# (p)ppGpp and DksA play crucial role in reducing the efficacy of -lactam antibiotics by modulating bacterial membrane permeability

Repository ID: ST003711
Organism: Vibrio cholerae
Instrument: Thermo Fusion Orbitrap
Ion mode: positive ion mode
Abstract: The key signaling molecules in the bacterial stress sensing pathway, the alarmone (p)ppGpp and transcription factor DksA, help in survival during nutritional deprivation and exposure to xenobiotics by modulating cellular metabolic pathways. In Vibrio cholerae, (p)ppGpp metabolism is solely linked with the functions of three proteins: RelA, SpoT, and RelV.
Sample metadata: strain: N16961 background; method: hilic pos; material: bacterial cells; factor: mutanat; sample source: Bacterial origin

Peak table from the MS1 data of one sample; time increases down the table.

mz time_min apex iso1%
242.0425 6.39 1.2e4 -
113.0710 6.39 1.1e4 -
241.0108 6.39 1.1e4 -
115.0867 6.39 8.0e3 -
519.0512 6.39 7.9e3 -
291.9749 6.42 7.9e4 -
291.0476 6.42 4.8e4 -
276.0010 6.42 3.9e4 -
389.9519 6.42 3.2e4 -
110.0714 6.42 3.2e4 -
487.9289 6.42 1.9e4 -
373.9779 6.42 1.3e4 -
293.9731 6.42 1.3e4 -
471.9548 6.42 1.3e4 -
585.9061 6.42 1.2e4 -
569.9320 6.42 7.0e3 -
618.9607 6.42 6.7e3 -
296.9773 6.42 6.1e3 -
291.1300 6.44 7.1e4 -
320.9749 6.44 4.8e4 -
484.2015 6.44 2.7e4 -
375.2239 6.44 2.6e4 -
427.9077 6.44 1.4e4 -
338.9470 6.44 1.4e4 -
634.9344 6.44 1.3e4 -
246.1085 6.44 1.1e4 -
525.8847 6.44 9.9e3 -
333.0582 6.44 8.6e3 -
429.1384 6.47 7.4e4 -
418.9518 6.47 4.0e4 -
570.8587 6.47 2.8e4 -
456.9077 6.47 2.4e4 -
246.1271 6.47 2.4e4 -
525.2599 6.47 2.1e4 -
272.8729 6.47 2.0e4 -
417.1982 6.47 2.0e4 -
361.2446 6.47 1.6e4 -
668.8358 6.47 1.5e4 -
636.1084 6.47 1.3e4 -
652.8620 6.47 1.3e4 -
474.2599 6.47 1.3e4 -
347.2290 6.47 9.2e3 -
79.9899 6.47 6.9e3 -
305.0010 6.47 5.8e3 -
117.0911 6.50 7.2e4 8
472.8816 6.50 3.7e4 -
465.0512 6.50 3.2e4 -
506.7827 6.50 3.0e4 -
408.8057 6.50 2.7e4 -
180.0867 6.50 2.2e4 -
339.1551 6.50 2.1e4 -
246.0795 6.50 2.0e4 -
554.8847 6.50 2.0e4 -
490.8087 6.50 2.0e4 -
706.7912 6.50 1.5e4 -
690.8174 6.50 1.4e4 -
592.8407 6.50 1.4e4 -
139.1230 6.50 1.3e4 -
642.7155 6.50 1.2e4 -
357.2497 6.50 1.1e4 -
404.9152 6.50 1.0e4 -
626.7417 6.50 1.0e4 -
530.7628 6.50 8.6e3 -
410.8038 6.50 8.6e3 -
290.9644 6.50 8.1e3 -
474.8796 6.50 7.9e3 -
440.9338 6.50 7.5e3 -
503.0069 6.50 6.5e3 -
86.0966 6.50 5.8e3 -
329.1724 6.50 5.6e3 -
358.1012 6.53 5.4e4 -
544.7386 6.53 4.7e4 -
528.7646 6.53 3.8e4 -
293.2880 6.53 3.8e4 -
264.0900 6.53 3.6e4 -
278.8809 6.53 3.1e4 -
216.1707 6.53 2.2e4 -
392.8318 6.53 2.2e4 -
108.0557 6.53 1.8e4 -
664.6977 6.53 1.6e4 -
512.7907 6.53 1.5e4 -
494.0339 6.53 1.4e4 -
546.7363 6.53 1.4e4 -
680.6714 6.53 1.3e4 -
448.7595 6.53 1.3e4 -
442.8710 6.53 9.0e3 -
718.6270 6.53 8.7e3 -
778.6482 6.53 8.4e3 -
400.9413 6.53 8.3e3 -
353.2225 6.53 8.2e3 -
648.7236 6.53 8.1e3 -
666.6956 6.53 7.8e3 -
452.3220 6.53 7.4e3 -
728.7734 6.53 6.9e3 -
99.1169 6.53 6.6e3 -
686.6793 6.53 6.4e3 -
282.2793 6.53 5.8e3 -
158.9220 6.56 8.4e4 -
446.7616 6.56 5.1e4 -
430.7876 6.56 5.0e4 -
312.8269 6.56 3.4e4 -
566.7205 6.56 2.4e4 -
414.8137 6.56 2.2e4 -
582.6947 6.56 2.0e4 -
256.8989 6.56 1.8e4 -
204.0866 6.56 1.6e4 -
416.9152 6.56 1.6e4 -
296.8529 6.56 1.5e4 -
550.7465 6.56 1.3e4 -
608.8147 6.56 1.2e4 -
246.1812 6.56 1.1e4 -
702.6533 6.56 1.1e4 -
432.7857 6.56 1.0e4 -
454.8711 6.56 9.2e3 -
230.9432 6.56 8.3e3 -
568.7188 6.56 6.9e3 -
232.9015 6.56 6.3e3 -
426.8972 6.56 6.3e3 -
232.9588 6.56 5.8e3 -
640.6531 6.56 5.6e3 -
284.2949 6.56 5.6e3 -
176.8941 6.59 4.4e4 -
468.7435 6.59 1.8e4 -
230.0424 6.59 1.6e4 -
142.9481 6.59 1.6e4 -
246.9171 6.59 1.5e4 -
390.7694 6.59 1.2e4 -
143.1180 6.59 1.1e4 -
160.9202 6.59 8.7e3 -
146.0812 6.59 8.7e3 -
194.0326 6.59 8.5e3 -
282.2217 6.59 8.1e3 -
116.0529 6.59 8.0e3 -
542.6763 6.59 8.0e3 -
526.7022 6.59 7.3e3 -
684.2028 6.59 6.9e3 -
520.6943 6.59 6.9e3 -
470.7415 6.59 6.6e3 -
558.6500 6.59 6.4e3 -
544.6737 6.59 6.4e3 -
370.8410 6.59 6.3e3 -
268.9461 6.59 5.6e3 -
584.6926 6.59 5.4e3 -
111.0554 6.62 5.8e4 -
215.2230 6.62 4.7e4 19
289.2738 6.62 2.7e4 20
368.7874 6.62 2.6e4 -
186.1601 6.62 2.5e4 -
332.8108 6.62 2.4e4 -
422.7173 6.62 1.7e4 -
85.1013 6.62 1.6e4 -
484.7175 6.62 1.5e4 -
101.0598 6.62 1.3e4 -
352.8135 6.62 1.0e4 -
334.3034 6.62 8.4e3 -
320.2877 6.62 8.1e3 -
242.0424 6.62 7.4e3 -
187.1264 6.62 7.2e3 -
99.0806 6.62 7.2e3 -
275.8476 6.62 6.6e3 -
438.8971 6.62 6.5e3 -
115.0503 6.62 6.4e3 -
276.8443 6.62 6.4e3 -
537.1657 6.62 5.7e3 -
125.1074 6.62 5.2e3 -
214.8499 6.65 3.2e4 -
384.7613 6.65 1.9e4 -
277.2652 6.65 1.6e4 -
304.1616 6.65 1.5e4 -
131.0816 6.65 1.2e4 -
316.8368 6.65 1.2e4 -
139.1482 6.65 1.0e4 -
452.7696 6.65 8.9e3 -
370.7668 6.65 7.7e3 -
298.0089 6.65 7.6e3 -
126.0663 6.65 5.6e3 -
272.8641 6.65 5.5e3 -
527.1584 6.68 6.1e4 15
679.0652 6.68 4.5e4 -
663.0913 6.68 3.1e4 -
157.1223 6.68 2.1e4 -
752.9976 6.68 6.8e3 -
274.2459 6.68 6.5e3 -
221.1384 6.68 6.3e3 -
98.0714 6.68 6.0e3 -
125.0710 6.68 5.6e3 -
200.1839 6.68 5.3e3 -
487.1659 6.71 4.4e4 25
325.1130 6.71 3.3e4 -
505.1760 6.71 2.8e4 -
418.2297 6.71 2.2e4 -
161.1285 6.71 2.2e4 -
617.0650 6.71 2.0e4 -
601.0910 6.71 1.4e4 -
276.1554 6.71 1.3e4 -
391.2844 6.71 1.2e4 -
175.1329 6.71 1.2e4 -
386.7590 6.71 1.1e4 -
619.0619 6.71 8.4e3 -
241.0311 6.71 7.6e3 -
